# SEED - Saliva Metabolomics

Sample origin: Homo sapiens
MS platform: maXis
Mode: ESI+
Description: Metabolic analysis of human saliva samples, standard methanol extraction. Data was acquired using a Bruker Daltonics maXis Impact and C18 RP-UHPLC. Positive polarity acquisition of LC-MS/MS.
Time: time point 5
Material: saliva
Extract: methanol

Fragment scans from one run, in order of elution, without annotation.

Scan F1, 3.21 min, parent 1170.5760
70.0665 (4), 127.0879 (9), 155.0833 (23), 198.1270 (4), 213.1264 (100), 214.1292 (15), 226.1216 (21), 270.1479 (33), 271.1507 (6), 283.1437 (15), 297.1578 (7), 323.1752 (4), 340.2037 (5), 354.1809 (14), 380.1979 (7), 451.2346 (14), 478.2350 (5), 495.2610 (90), 496.2643 (23), 497.2650 (4), 508.2579 (5), 676.3469 (5), 680.3447 (5), 733.3702 (6), 745.3734 (5), 747.3878 (6), 808.9030 (4), 922.4088 (9), 945.4882 (46), 946.4918 (18), 947.4907 (7), 967.4736 (7), 968.4799 (4), 1016.5206 (4), 1098.5438 (9), 1099.5437 (6)

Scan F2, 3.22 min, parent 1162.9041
70.0664 (5), 127.0881 (9), 155.0833 (21), 213.1258 (100), 214.1287 (11), 226.1212 (26), 266.1536 (5), 270.1490 (35), 283.1432 (13), 297.1596 (8), 323.1754 (6), 340.2019 (7), 354.1817 (20), 380.1976 (9), 451.2362 (28), 452.2380 (8), 478.2361 (8), 495.2616 (79), 496.2653 (23), 497.2667 (7), 508.2592 (6), 637.3047 (7), 650.3349 (10), 676.3483 (9), 680.3425 (5), 733.3680 (11), 747.3875 (13), 748.3876 (6), 808.3678 (5), 905.3868 (5), 922.4136 (12), 923.4114 (6), 945.4880 (45), 946.4940 (19), 947.4923 (8), 1147.5226 (7)

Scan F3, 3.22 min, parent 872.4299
70.0661 (22), 84.0457 (10), 101.0720 (13), 115.0882 (17), 126.0561 (14), 127.0883 (27), 155.0834 (53), 186.0891 (11), 195.1147 (13), 198.1262 (17), 213.1259 (100), 214.1289 (13), 226.1212 (99), 227.1227 (12), 243.1492 (14), 244.1334 (20), 252.1358 (12), 266.1530 (11), 270.1481 (44), 283.1426 (39), 297.1598 (26), 323.1761 (15), 340.2012 (11), 354.1806 (32), 380.1967 (21), 423.2397 (12), 451.2344 (43), 452.2365 (11), 495.2595 (43), 496.2640 (15), 508.2569 (11), 602.7740 (12), 676.3565 (10), 688.3515 (12), 733.3691 (16), 747.3864 (18)

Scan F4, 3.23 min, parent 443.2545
70.0665 (10), 127.0875 (4), 142.0886 (7), 169.1008 (2), 183.1522 (3), 187.1103 (37), 188.1119 (3), 215.1046 (2), 229.1573 (100), 230.1599 (11)

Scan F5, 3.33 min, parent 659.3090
70.0664 (4), 86.0970 (3), 115.0516 (3), 129.1037 (3), 136.0768 (32), 137.0818 (2), 155.0830 (2), 157.0630 (5), 169.0991 (3), 174.0888 (7), 182.0826 (2), 185.0568 (11), 195.1139 (2), 202.0844 (100), 203.0870 (9), 226.1218 (6), 249.1620 (11), 250.1207 (2), 250.1661 (3), 263.1400 (3), 277.1566 (6), 283.1421 (4), 283.1786 (3), 295.1673 (6), 320.1272 (11), 337.1537 (7), 338.1560 (2), 348.1223 (3), 365.1483 (52), 366.1519 (10), 394.2126 (3), 433.2132 (4), 450.2385 (2), 458.2365 (2), 478.2336 (5), 656.3453 (2)

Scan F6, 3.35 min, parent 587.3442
70.0666 (4), 86.0974 (10), 157.0987 (41), 158.1012 (4), 167.0832 (11), 173.0947 (4), 173.1300 (12), 185.0940 (68), 186.0969 (7), 199.1823 (10), 201.1248 (14), 203.1412 (10), 227.1779 (7), 236.1053 (9), 244.1328 (5), 254.1158 (100), 255.1192 (13), 272.1266 (77), 273.1298 (10), 280.1683 (13), 298.1793 (14), 339.2057 (18), 349.1897 (13), 357.2164 (28), 358.2192 (6), 367.2007 (51), 368.2040 (11), 383.2697 (4), 385.2114 (54), 386.2144 (10), 470.3008 (16), 471.3039 (4), 480.2855 (6), 498.2951 (25), 499.2968 (6), 587.3444 (18)

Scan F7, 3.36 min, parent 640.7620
70.0658 (5), 86.0966 (5), 87.0577 (6), 127.0504 (5), 129.1036 (12), 133.0622 (37), 136.0769 (100), 137.0805 (9), 155.0813 (4), 185.0581 (5), 188.0704 (4), 202.0833 (7), 213.0537 (11), 213.0881 (5), 221.0971 (7), 226.1220 (5), 230.0797 (11), 231.0636 (21), 233.0943 (6), 244.1290 (4), 248.0910 (30), 249.0906 (5), 249.1632 (8), 250.1205 (9), 251.1057 (10), 259.1051 (4), 278.1135 (7), 279.1001 (16), 290.1146 (4), 291.0971 (5), 336.1215 (7), 377.1498 (5), 411.1587 (7), 422.1709 (7), 490.2390 (4), 585.2369 (5)

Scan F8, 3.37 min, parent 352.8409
70.0662 (16), 83.0611 (4), 93.0454 (5), 102.0565 (3), 103.0556 (3), 110.0723 (100), 111.0753 (5), 112.0881 (11), 115.0873 (4), 120.0820 (37), 121.0852 (3), 152.0825 (10), 157.1082 (5), 164.0928 (3), 167.0934 (3), 179.0939 (5), 195.0921 (5), 197.1057 (13), 207.0899 (6), 208.0749 (4), 224.1162 (2), 225.1002 (23), 226.1054 (3), 241.1283 (2), 242.1301 (5), 251.1225 (3), 277.1432 (10), 278.1458 (3), 294.1695 (3), 301.1539 (3), 310.1596 (8), 324.1560 (7), 324.6583 (3), 326.1397 (2), 339.1809 (4), 345.1782 (3)

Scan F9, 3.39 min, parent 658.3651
70.0658 (7), 126.0556 (4), 195.1141 (6), 233.1328 (5), 266.1522 (7), 279.1359 (100), 280.1390 (16), 282.1627 (4), 324.2057 (12), 324.7065 (4), 330.1876 (11), 330.6878 (5), 338.2031 (36), 338.7043 (13), 339.2050 (4), 363.2050 (4), 368.2072 (14), 372.7318 (9), 373.2334 (4), 378.7126 (4), 386.7296 (42), 387.2307 (19), 387.7321 (4), 421.2600 (5), 435.2553 (21), 435.7570 (9), 453.2948 (7), 481.2910 (11), 483.7824 (6), 519.3012 (7), 519.8021 (4), 544.2795 (12), 545.2823 (5), 578.3434 (6), 641.3314 (4), 658.3640 (7)

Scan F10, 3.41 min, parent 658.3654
70.0657 (6), 195.1136 (7), 233.1324 (4), 266.1516 (6), 279.1353 (100), 280.1390 (18), 282.1630 (4), 290.1766 (4), 324.2039 (12), 324.7082 (5), 330.1867 (10), 338.2024 (36), 338.7054 (15), 363.2041 (4), 368.2067 (11), 372.7328 (10), 378.7159 (5), 386.7292 (40), 387.2305 (17), 387.7325 (5), 421.2577 (5), 435.2554 (20), 435.7567 (9), 436.2586 (4), 453.2975 (9), 465.2602 (3), 481.2900 (10), 483.7805 (6), 484.2848 (3), 519.3000 (8), 519.8033 (5), 544.2795 (10), 545.2837 (6), 578.3419 (7), 641.3322 (4), 658.3635 (7)

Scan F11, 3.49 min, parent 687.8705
70.0657 (3), 155.0812 (3), 229.1553 (10), 230.1590 (1), 233.1300 (1), 240.1440 (1), 252.1369 (3), 268.1420 (5), 286.1796 (3), 294.1579 (1), 318.1710 (1), 358.1854 (1), 367.2013 (2), 383.2314 (5), 384.2356 (1), 425.7217 (2), 434.2364 (3), 434.7378 (2), 440.2341 (1), 448.2353 (1), 474.7608 (1), 480.2838 (15), 481.2859 (5), 496.7587 (4), 497.2639 (2), 536.2921 (1), 545.2854 (2), 573.7953 (2), 578.3211 (1), 618.3140 (3), 619.3181 (1), 631.3287 (8), 631.8276 (4), 632.3303 (2), 679.3648 (1), 687.8702 (100)

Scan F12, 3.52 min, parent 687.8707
70.0665 (3), 86.0974 (1), 127.0877 (2), 155.0826 (4), 195.1142 (2), 224.1405 (1), 229.1555 (13), 230.1608 (1), 240.1458 (4), 252.1340 (3), 268.1412 (5), 286.1773 (3), 309.6621 (3), 325.1635 (2), 358.1859 (2), 383.2278 (5), 384.2300 (2), 425.7192 (2), 434.2350 (5), 434.7389 (2), 435.2383 (1), 448.2339 (2), 448.7322 (1), 480.2830 (15), 481.2892 (4), 482.2880 (1), 496.7599 (4), 497.2504 (2), 536.2958 (2), 545.2869 (2), 545.7836 (2), 618.3096 (4), 631.3275 (5), 631.8289 (3), 632.3314 (2), 687.8694 (100)

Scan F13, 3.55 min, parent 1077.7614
86.0973 (25), 226.1201 (38), 228.1335 (16), 244.0933 (23), 244.1306 (94), 283.1424 (34), 298.1764 (14), 311.1716 (19), 339.1661 (32), 354.1786 (41), 380.2303 (44), 453.2145 (37), 528.7576 (15), 582.2544 (63), 583.2513 (20), 622.3265 (41), 622.6600 (34), 622.9975 (24), 623.3516 (35), 679.3547 (16), 680.2552 (21), 697.2814 (43), 698.2808 (14), 740.0524 (48), 740.3863 (55), 740.7224 (43), 741.0486 (14), 749.0634 (16), 796.3493 (24), 811.9285 (16), 932.9910 (100), 933.4866 (75), 933.9901 (51), 958.1665 (14), 997.0191 (15), 997.5179 (17)

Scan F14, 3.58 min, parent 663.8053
70.0662 (12), 72.0816 (3), 127.0849 (3), 129.1033 (3), 136.0762 (14), 155.0827 (11), 169.1337 (4), 187.1084 (2), 193.0977 (14), 221.0937 (8), 226.1163 (4), 227.1029 (4), 233.1304 (3), 245.1136 (100), 246.1192 (12), 247.1177 (4), 261.1199 (3), 262.1316 (2), 273.1254 (3), 278.1152 (7), 278.1552 (4), 290.1483 (6), 307.1783 (2), 311.1386 (5), 318.1499 (5), 325.1849 (2), 335.1721 (7), 339.1366 (3), 389.1792 (7), 396.1614 (3), 413.1799 (3), 446.2033 (10), 486.2473 (2), 498.2047 (3), 595.2520 (2), 648.3389 (3)

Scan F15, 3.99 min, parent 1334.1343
138.0542 (4), 147.0772 (11), 186.0765 (3), 204.0881 (12), 226.1188 (7), 227.1051 (4), 244.1300 (100), 245.1335 (11), 261.1220 (7), 278.1502 (5), 354.1755 (4), 355.1628 (7), 366.1409 (7), 372.1869 (11), 389.1823 (29), 390.1880 (10), 486.2365 (5), 503.2679 (3), 586.3020 (3), 614.2922 (15), 615.2961 (10), 632.3080 (22), 633.3066 (13), 729.4003 (4), 857.4149 (31), 858.4136 (15), 859.4106 (4), 886.3774 (10), 887.3814 (6), 1020.4775 (4), 1021.4708 (4), 1082.4993 (19), 1083.4934 (12), 1084.5049 (4), 1230.6241 (4), 1231.6251 (5)

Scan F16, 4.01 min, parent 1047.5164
70.0660 (3), 101.0709 (2), 147.0764 (12), 169.1334 (2), 211.1454 (2), 226.1198 (11), 227.1037 (6), 233.1291 (5), 244.1296 (100), 245.1319 (11), 261.1236 (4), 278.1507 (4), 279.1336 (2), 354.1773 (4), 355.1625 (11), 372.1879 (4), 374.2090 (2), 389.1825 (20), 390.1853 (5), 486.2377 (4), 503.2625 (2), 565.2986 (3), 614.2933 (9), 615.2922 (4), 632.3044 (6), 680.3289 (4), 680.8300 (3), 728.3624 (3), 729.3676 (2), 778.3849 (3), 778.8915 (4), 857.4156 (5), 858.4174 (2), 953.4719 (2)

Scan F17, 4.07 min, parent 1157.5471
70.0645 (5), 136.0747 (3), 138.0547 (5), 168.0664 (3), 186.0766 (4), 198.1254 (6), 204.0867 (11), 211.1439 (3), 226.1185 (36), 227.1212 (5), 279.1338 (100), 280.1366 (13), 281.1411 (3), 318.1486 (3), 355.1599 (7), 366.1381 (7), 374.2118 (3), 389.1814 (8), 390.1740 (3), 407.1988 (3), 487.2230 (5), 504.2454 (56), 505.2472 (15), 565.3052 (4), 667.3046 (11), 668.3120 (6), 728.3628 (7), 868.3563 (3), 877.4401 (7), 886.3706 (8), 887.3790 (4), 953.4714 (3), 1082.4933 (16), 1083.4935 (8), 1084.4955 (3), 1154.6057 (4)

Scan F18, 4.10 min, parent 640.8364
70.0656 (13), 101.0707 (5), 115.0872 (4), 136.0757 (11), 155.0798 (4), 166.0872 (5), 188.1063 (6), 195.1138 (6), 209.0912 (3), 212.1388 (12), 226.1195 (10), 233.1293 (13), 252.1335 (7), 261.1225 (7), 263.1393 (95), 264.1421 (19), 295.1787 (4), 323.1710 (18), 333.0626 (100), 334.0658 (11), 337.2242 (4), 338.2029 (5), 397.2155 (3), 397.7147 (3), 408.2617 (4), 434.2771 (6), 436.2594 (7), 462.2693 (7), 463.2754 (3), 505.3127 (10), 533.3075 (18), 534.3099 (5), 585.3032 (13), 586.3055 (4), 597.3357 (4), 625.3302 (4)

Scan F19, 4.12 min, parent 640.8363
70.0649 (18), 136.0748 (12), 155.0834 (5), 166.0862 (6), 167.1198 (3), 169.0951 (4), 188.1054 (3), 195.1116 (4), 198.1225 (3), 212.1394 (12), 226.1179 (10), 233.1290 (10), 252.1342 (6), 261.1238 (5), 263.1384 (100), 264.1417 (16), 282.1808 (5), 295.1768 (6), 323.1706 (22), 324.1731 (3), 333.0615 (4), 337.2285 (4), 349.1872 (4), 365.2166 (4), 397.2153 (3), 408.2600 (5), 434.2729 (7), 436.2552 (8), 462.2726 (9), 505.3130 (10), 506.3164 (4), 533.3077 (18), 534.3076 (6), 585.3010 (15), 586.3051 (4), 625.3370 (5)

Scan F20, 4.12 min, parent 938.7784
70.0659 (6), 101.0716 (3), 130.0486 (4), 136.0755 (7), 147.0760 (16), 169.1325 (6), 183.1491 (3), 198.1239 (3), 199.1098 (3), 204.0868 (3), 211.1429 (3), 226.1193 (13), 227.1030 (9), 233.1287 (10), 244.1292 (100), 245.1324 (9), 261.1248 (7), 278.1491 (8), 354.1789 (4), 355.1611 (23), 356.1665 (5), 372.1880 (3), 374.2079 (6), 389.1829 (28), 390.1866 (6), 446.2035 (3), 486.2342 (5), 565.2994 (3), 586.2951 (3), 599.3143 (3), 614.2912 (13), 615.2948 (8), 632.2977 (7), 728.3610 (5), 857.4124 (8), 858.4270 (3)

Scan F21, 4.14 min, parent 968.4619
136.0755 (78), 137.0794 (10), 166.0865 (24), 169.1340 (10), 181.0975 (28), 198.1254 (10), 226.1187 (50), 227.1028 (9), 233.1288 (11), 237.1247 (11), 261.1216 (9), 264.1348 (17), 265.1182 (18), 267.1335 (68), 275.1020 (15), 292.1292 (100), 293.1315 (16), 355.1621 (40), 389.1806 (61), 390.1839 (15), 420.1877 (11), 430.1958 (12), 470.2313 (10), 488.2491 (37), 489.2513 (11), 517.2398 (20), 551.2836 (15), 565.2979 (16), 614.2910 (24), 615.2957 (12), 645.2981 (18), 728.3620 (25), 808.3602 (9), 842.3998 (28), 843.4059 (12), 924.4854 (14)

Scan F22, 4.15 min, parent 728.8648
70.0668 (11), 110.0718 (5), 120.0835 (7), 126.0569 (10), 127.0876 (13), 129.1026 (5), 136.0755 (31), 137.0790 (5), 155.0813 (37), 156.0841 (5), 183.1504 (10), 195.1109 (6), 211.1456 (7), 212.1417 (6), 233.1281 (8), 252.1347 (5), 261.1223 (5), 263.1389 (100), 264.1410 (23), 290.1509 (7), 292.1286 (5), 300.1332 (9), 323.1716 (8), 387.1992 (7), 485.2407 (6), 533.3052 (8), 534.2715 (5), 570.2968 (39), 570.7943 (22), 571.2977 (9), 585.2997 (13), 590.6287 (5), 607.2823 (8), 688.0106 (5), 728.8636 (11)

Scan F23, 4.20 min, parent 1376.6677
226.1189 (11), 265.1188 (11), 267.1340 (21), 389.1801 (14), 420.1870 (11), 430.1950 (14), 535.7788 (10), 645.2957 (11), 694.3421 (11), 694.8490 (12), 758.3766 (63), 758.8749 (46), 759.3758 (24), 842.4333 (11), 842.9350 (18), 856.4345 (100), 856.9400 (93), 857.4399 (42), 857.9362 (19), 1033.5133 (28), 1034.0137 (25), 1034.5165 (20), 1074.4894 (23), 1075.4938 (16), 1138.5845 (11), 1139.0845 (14), 1139.5942 (10), 1206.6261 (9), 1220.1198 (37), 1220.6108 (40), 1221.1149 (32), 1221.6093 (15), 1332.6676 (10), 1333.1659 (15), 1333.6665 (13), 1376.6670 (45)

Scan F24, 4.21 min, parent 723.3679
98.0613 (12), 120.0819 (22), 126.0550 (35), 127.0858 (13), 129.1018 (8), 155.0811 (23), 167.1172 (16), 169.0996 (11), 173.0918 (100), 183.1502 (8), 195.1134 (23), 211.1447 (21), 217.1296 (8), 226.1172 (9), 230.1134 (28), 292.1663 (17), 323.1699 (14), 340.6928 (11), 358.1715 (8), 361.2263 (9), 387.2008 (10), 389.2229 (13), 394.2078 (11), 415.1976 (10), 427.2349 (8), 548.2811 (7), 575.3026 (9), 587.2861 (22), 649.3358 (12), 684.3309 (11), 686.0089 (10), 687.6735 (10), 693.3536 (14), 706.3564 (9), 712.3635 (7), 723.3629 (30)

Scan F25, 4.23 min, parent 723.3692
70.0655 (16), 98.0593 (7), 120.0795 (11), 126.0526 (8), 127.0859 (14), 136.0753 (17), 141.1021 (8), 155.0817 (26), 167.1177 (8), 169.0956 (6), 173.0912 (67), 195.1123 (15), 226.1155 (6), 230.1124 (40), 233.1289 (8), 244.1415 (6), 274.1542 (6), 292.1663 (13), 323.1671 (11), 394.2079 (10), 455.2251 (6), 498.7429 (6), 548.2750 (8), 587.2831 (7), 596.8132 (6), 631.3514 (9), 649.3394 (7), 663.3403 (9), 684.3393 (10), 685.3411 (9), 693.3515 (51), 694.3578 (23), 695.3459 (8), 706.3481 (9), 721.3804 (14), 723.3622 (100)

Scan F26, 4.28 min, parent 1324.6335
136.0758 (26), 211.1441 (19), 226.1189 (37), 227.1030 (19), 265.1196 (26), 267.1330 (61), 292.1292 (32), 355.1598 (100), 356.1655 (24), 389.1832 (53), 390.1852 (17), 430.1986 (33), 517.2427 (21), 558.2548 (20), 565.2917 (26), 614.2902 (28), 645.3017 (18), 680.3283 (36), 680.8256 (19), 686.3069 (16), 728.3563 (52), 729.3596 (28), 778.3864 (73), 778.8857 (67), 779.3892 (34), 808.3624 (22), 914.4496 (19), 924.4826 (18), 955.4602 (30), 955.9639 (32), 1061.0336 (21), 1074.4873 (60), 1075.4866 (42), 1142.0618 (45), 1142.5647 (50), 1143.0662 (34)

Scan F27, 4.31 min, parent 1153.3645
70.0661 (4), 195.1137 (4), 279.1356 (100), 280.1388 (16), 544.2784 (8), 557.3105 (3), 641.3331 (5), 662.3669 (5), 662.8697 (4), 714.3834 (3), 785.0797 (4), 817.7646 (4), 818.1021 (5), 818.4357 (4), 835.4388 (10), 836.4412 (6), 837.4478 (4), 850.1167 (4), 850.4520 (5), 850.7902 (4), 875.4708 (4), 875.9688 (4), 885.4778 (5), 885.9774 (5), 934.0032 (5), 934.5032 (5), 940.5222 (3), 941.0207 (4), 982.5330 (7), 983.0325 (7), 983.5350 (5), 1079.5834 (12), 1080.0842 (15), 1080.5859 (10), 1081.0862 (5)

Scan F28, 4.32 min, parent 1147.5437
70.0658 (7), 126.0559 (3), 167.1190 (4), 195.1146 (6), 279.1357 (100), 280.1393 (13), 331.1812 (3), 544.2800 (9), 641.3350 (6), 662.3651 (7), 662.8715 (4), 714.3833 (5), 785.0846 (3), 817.7659 (4), 818.0988 (5), 818.4357 (4), 835.4382 (10), 836.4435 (3), 836.9446 (4), 837.4489 (3), 850.1122 (4), 850.4509 (4), 875.4711 (6), 875.9688 (5), 876.4660 (3), 885.4807 (5), 885.9761 (3), 934.0007 (7), 934.5061 (6), 940.5255 (4), 982.5311 (9), 983.0334 (5), 1026.5310 (3), 1079.5842 (10), 1080.0863 (13), 1080.5839 (6)

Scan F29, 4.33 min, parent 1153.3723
70.0661 (6), 126.0568 (4), 167.1196 (3), 195.1155 (5), 264.1733 (3), 279.1371 (100), 280.1403 (16), 544.2822 (9), 641.3350 (5), 662.3716 (7), 662.8726 (5), 714.3864 (4), 817.7701 (5), 818.1049 (6), 835.4453 (10), 836.4468 (5), 837.4553 (3), 850.4545 (5), 850.7925 (4), 875.4730 (4), 875.9729 (5), 885.4785 (5), 885.9841 (5), 934.0094 (5), 934.5106 (5), 935.0132 (4), 941.0272 (3), 982.5367 (6), 983.0356 (7), 983.5372 (5), 1079.5869 (11), 1080.0913 (14), 1080.5923 (9), 1081.0922 (4)

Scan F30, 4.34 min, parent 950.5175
70.0664 (33), 116.0726 (48), 126.0566 (35), 155.0846 (31), 195.1155 (40), 226.1214 (33), 233.1317 (42), 261.1249 (29), 318.1484 (61), 323.1750 (34), 331.1804 (35), 341.1880 (26), 359.1759 (26), 415.2289 (29), 430.2497 (61), 433.2129 (42), 438.2394 (75), 458.2462 (62), 472.2253 (39), 535.2933 (79), 536.2974 (29), 557.3121 (53), 585.3103 (29), 594.3273 (30), 614.3374 (49), 632.3440 (64), 662.8730 (32), 729.4020 (100), 730.4018 (40), 843.4708 (30), 876.4671 (40), 890.9908 (28), 891.4898 (26), 940.5200 (49), 941.0281 (53), 941.5304 (31)
